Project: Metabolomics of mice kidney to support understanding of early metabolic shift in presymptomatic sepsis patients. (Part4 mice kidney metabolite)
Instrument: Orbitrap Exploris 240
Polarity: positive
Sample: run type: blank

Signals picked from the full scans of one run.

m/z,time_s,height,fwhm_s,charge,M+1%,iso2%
503.205,555,4.1e5,4,-,-,-
749.347,555,3.9e5,15,-,-,-
792.198,555,3.5e5,8,-,-,-
201.185,555,3.5e5,3,-,-,-
747.561,555,3.4e5,7,-,-,-
889.599,555,3.4e5,5,-,-,-
837.387,555,3.4e5,15,-,-,-
749.770,555,3.3e5,5,-,-,-
745.612,555,3.3e5,6,-,-,-
306.264,555,3.2e5,3,-,-,-
791.256,555,2.9e5,7,-,-,-
83.085,555,2.4e5,10,-,-,-
792.143,555,2.1e5,7,-,-,-
203.081,555,1.7e5,15,-,-,-
123.117,555,1.6e5,5,-,-,-
318.245,556,5.4e5,4,-,-,-
579.404,556,5.2e5,3,-,-,-
109.101,556,5.1e5,5,-,-,-
835.686,556,5.0e5,5,-,-,-
790.922,556,5.0e5,5,-,-,-
945.377,556,4.8e5,9,-,-,-
323.200,556,4.4e5,4,-,-,-
887.787,556,4.3e5,4,-,-,-
749.296,556,3.8e5,10,-,-,-
95.085,556,3.8e5,5,-,-,-
750.087,556,3.6e5,8,-,-,-
788.372,556,3.5e5,9,-,-,-
833.922,556,3.4e5,5,-,-,-
385.293,556,3.4e5,3,-,-,-
301.218,556,3.3e5,4,-,-,-
711.980,556,3.2e5,9,-,-,-
708.386,556,2.9e5,7,-,-,-
786.926,556,2.9e5,7,-,-,-
834.686,556,2.8e5,5,-,-,-
837.743,556,2.6e5,5,-,-,-
215.201,556,2.4e5,3,-,-,-
637.469,556,2.4e5,18,2,87,-
749.139,556,2.3e5,7,-,-,-
715.727,556,2.3e5,5,-,-,-
310.238,556,5.4e5,3,-,-,-
709.083,556,5.3e5,7,2,105,-
790.978,556,4.9e5,5,-,-,-
946.643,556,4.0e5,5,-,-,-
887.666,556,4.0e5,5,-,-,-
745.562,556,3.8e5,7,-,-,-
789.425,556,3.2e5,10,-,-,-
833.271,556,2.0e5,5,-,-,-
749.454,557,5.5e5,11,-,-,-
789.147,557,5.0e5,15,-,-,-
709.034,557,4.4e5,3,2,101,-
791.145,557,4.2e5,12,-,-,-
747.878,557,4.0e5,11,-,-,-
675.654,557,3.9e5,14,-,-,-
886.104,557,3.7e5,7,-,-,-
233.190,557,3.2e5,4,-,-,-
837.507,557,3.1e5,6,-,-,-
711.931,557,2.9e5,8,-,-,-
749.664,557,2.6e5,9,-,-,-
834.510,558,5.5e5,9,-,-,-
790.314,558,3.2e5,4,-,-,-
835.275,558,2.0e5,7,-,-,-
710.583,558,3.8e5,3,-,-,-
791.201,558,3.3e5,5,-,-,-
371.316,558,1.4e5,8,-,-,-
710.384,559,4.8e5,13,-,-,-
710.335,559,3.7e5,8,-,-,-
87.077,559,2.3e5,23,-,-,-
675.701,560,4.3e5,5,-,-,-
710.234,560,3.9e5,14,-,-,-
791.034,560,3.7e5,9,-,-,-
837.622,560,3.6e5,12,-,-,-
710.282,560,1.7e5,5,-,-,-
531.258,560,5.9e5,4,-,-,-
429.319,560,5.8e5,4,-,-,-
746.986,560,3.3e5,3,-,-,-
407.337,560,2.0e5,3,-,-,-
387.274,561,5.4e5,9,1,26,-
747.504,562,2.0e5,5,-,-,-
115.039,562,1.3e5,6,-,-,-
247.227,563,4.9e5,6,-,-,-
395.277,563,2.0e5,4,-,-,-
355.285,563,1.6e5,8,-,-,-
758.570,563,1.3e5,8,-,-,-
473.345,564,2.6e5,4,-,-,-
253.216,564,2.3e5,5,-,-,-
377.346,564,1.7e5,12,-,-,-
623.954,564,1.2e5,6,-,-,-
397.272,565,4.4e5,12,-,-,-
344.227,565,3.3e5,10,-,-,-
293.172,565,2.8e5,4,-,-,-
349.181,565,1.3e5,6,-,-,-
697.433,566,3.9e5,9,2,93,-
271.190,566,3.9e5,4,-,-,-
746.825,566,2.6e5,3,-,-,-
288.217,566,2.0e5,3,-,-,-
115.038,566,1.4e5,11,-,-,-
741.459,566,1.4e5,5,2,128,-
413.251,566,1.3e5,3,-,-,-
390.358,566,1.3e5,8,-,-,-
719.445,566,2.3e5,9,2,110,-
615.957,566,2.0e5,17,-,-,-
623.453,566,1.9e5,10,-,-,-
364.227,567,2.2e5,7,-,-,-
398.275,567,1.1e5,8,-,-,-
134.959,567,9.6e4,6,-,-,-
225.184,567,9.3e4,5,-,-,-
393.309,568,5.6e5,4,-,-,-
267.268,568,1.5e5,20,-,-,-
352.306,568,1.3e5,10,-,-,-
214.216,568,1.4e5,3,-,-,-
392.287,568,1.0e5,6,-,-,-
615.456,569,2.7e5,20,-,-,-
517.372,569,1.3e5,3,-,-,-
513.321,569,1.1e5,11,-,-,-
146.081,569,1.0e5,7,-,-,-
125.096,569,9.3e4,5,-,-,-
313.329,569,7.8e4,5,-,-,-
503.822,569,1.4e5,10,-,-,-
601.440,570,1.8e5,12,-,-,-
704.516,570,1.6e5,3,-,-,-
86.060,570,8.3e4,9,-,-,-
280.225,571,2.6e5,7,-,-,-
72.044,571,8.2e4,11,-,-,-
616.462,571,2.7e5,4,-,-,-
660.490,571,2.0e5,3,-,-,-
84.044,571,9.2e4,11,-,-,-
572.437,572,2.9e5,3,-,-,-
746.614,572,2.3e5,8,-,-,-
601.942,572,1.1e5,7,-,-,-
223.169,572,8.6e4,14,-,-,-
200.128,572,7.3e4,5,-,-,-
528.411,573,3.7e5,4,1,28,-
269.209,573,3.1e5,4,-,-,-
264.253,573,2.4e5,4,-,-,-
434.276,573,1.6e5,6,-,-,-
438.379,573,7.9e4,6,-,-,-
253.180,573,7.5e4,4,-,-,-
484.385,573,5.1e5,3,-,-,-
361.222,573,2.3e5,4,-,-,-
143.070,573,8.0e4,4,-,-,-
308.280,574,5.7e5,3,-,-,-
440.358,574,5.4e5,3,1,24,-
364.834,574,9.9e4,13,-,-,-
335.279,575,5.7e5,4,-,-,-
352.306,575,5.1e5,4,-,-,-
433.777,575,2.0e5,9,-,-,-
408.254,575,1.6e5,9,-,-,-
579.427,575,1.5e5,12,2,69,-
120.102,575,1.0e5,9,-,-,-
936.569,575,4.5e5,9,1,70,-
298.310,575,8.9e4,4,-,-,-
724.452,576,5.1e5,4,1,35,-
644.495,576,2.6e5,4,-,-,-
469.294,576,8.3e4,7,-,-,-
341.172,577,2.6e5,5,-,-,-
298.274,577,1.5e5,7,-,-,-
280.264,577,1.3e5,5,-,-,-
535.335,577,1.2e5,11,-,-,-
370.332,577,9.1e4,3,-,-,-
89.071,577,7.7e4,4,-,-,-
688.520,577,1.3e5,3,-,-,-
433.275,578,3.9e5,10,-,-,-
241.216,578,1.9e5,6,-,-,-
768.478,578,1.7e5,4,-,-,-
125.096,578,8.5e4,7,-,-,-
99.044,578,8.1e4,16,-,-,-
320.243,579,2.3e5,5,-,-,-
746.456,579,1.9e5,9,-,-,-
452.280,579,1.8e5,9,-,-,-
188.128,579,8.5e4,32,-,-,-
114.066,579,8.4e4,17,-,-,-
503.822,579,6.0e5,3,-,-,-
375.290,579,4.6e5,4,2,32,-
294.920,579,4.4e5,3,-,-,-
387.274,579,2.7e5,5,-,-,-
395.277,579,1.6e5,3,-,-,-
355.285,579,1.6e5,4,-,-,-
298.347,579,1.6e5,5,-,-,-
134.959,579,9.5e4,59,-,-,-
129.055,579,9.4e4,6,-,-,-
415.211,579,9.1e4,42,-,-,-
139.112,580,2.3e5,5,-,-,-
593.443,580,2.3e5,18,2,78,-
318.264,581,6.0e5,7,1,19,-
397.305,581,3.1e5,3,2,55,-
496.306,581,2.8e5,9,1,34,-
325.178,581,2.4e5,7,-,-,-
199.133,581,2.1e5,6,-,-,-
227.164,581,2.0e5,10,-,-,-
121.101,581,1.6e5,9,-,-,-
332.279,581,1.4e5,5,-,-,-
158.097,581,8.7e4,7,-,-,-
301.216,581,1.3e5,5,-,-,-
793.594,582,2.1e5,28,-,-,-
441.330,582,1.5e5,3,-,-,-
758.571,582,9.2e4,10,-,-,-
332.860,582,8.6e4,12,-,-,-
440.869,582,7.9e4,14,-,-,-
221.117,582,7.6e4,7,-,-,-
600.698,582,7.2e4,5,-,-,-
